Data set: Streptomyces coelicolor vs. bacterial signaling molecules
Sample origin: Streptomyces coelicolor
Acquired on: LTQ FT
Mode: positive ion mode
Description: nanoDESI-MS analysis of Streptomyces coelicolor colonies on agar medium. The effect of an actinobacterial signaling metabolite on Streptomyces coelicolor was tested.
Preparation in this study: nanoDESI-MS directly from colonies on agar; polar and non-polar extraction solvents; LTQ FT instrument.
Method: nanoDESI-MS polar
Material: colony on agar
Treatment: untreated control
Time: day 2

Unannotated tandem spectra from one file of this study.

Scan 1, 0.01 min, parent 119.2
peak_mz = 71.9 58.9 57.9 73.0 100.8
Abund = 9999 5834 5468 1396 406

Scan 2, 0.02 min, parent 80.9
peak_mz = 69.9 78.8 60.9
Abund = 9999 5087 2087

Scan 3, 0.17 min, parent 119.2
peak_mz = 71.9 58.9 57.8 72.8 60.0 101.0
Abund = 9999 8300 8256 928 514 471

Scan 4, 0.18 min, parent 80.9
peak_mz = 69.8 78.9 61.0
Abund = 9999 6264 1683

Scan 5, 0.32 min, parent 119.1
peak_mz = 71.9 57.9 58.9 72.9
Abund = 9999 5502 4482 1018

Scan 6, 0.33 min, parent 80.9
peak_mz = 69.8 60.9 78.9
Abund = 9999 2243 2210

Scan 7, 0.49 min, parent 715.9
peak_mz = 319.2 397.2 597.4 401.2 515.4 398.3 598.4 320.2 516.4 402.3 519.3 596.4 514.4 697.5
Abund = 9999 9394 8246 5624 5156 2015 1833 1399 1357 1168 424 415 303 302

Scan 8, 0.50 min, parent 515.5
peak_mz = 397.2 315.3 201.0 316.3 398.2 165.1 298.2 202.2 497.6 396.0
Abund = 9999 5922 3740 1442 1075 961 508 506 326 300

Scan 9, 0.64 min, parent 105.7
peak_mz = 86.9 60.0 87.7 94.3 93.5 100.3 58.9 91.4 97.2
Abund = 9999 7709 4650 3432 3098 1665 1362 773 529

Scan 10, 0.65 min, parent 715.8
peak_mz = 319.2 397.2 597.3 401.2 515.3 398.3 516.2 598.4 402.2 320.2 283.1 284.2 519.4
Abund = 9999 9052 7846 6244 5493 2270 2132 2115 1509 1382 485 325 324

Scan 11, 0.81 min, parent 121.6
peak_mz = 93.9 104.0 92.9 81.0
Abund = 9999 5717 3864 851

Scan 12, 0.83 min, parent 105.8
peak_mz = 59.9 87.9 87.0 91.8 97.0 96.4 94.4 60.9 93.9 103.2 81.0 58.9
Abund = 9999 6279 4150 3237 2390 1925 1795 1566 1136 941 493 401
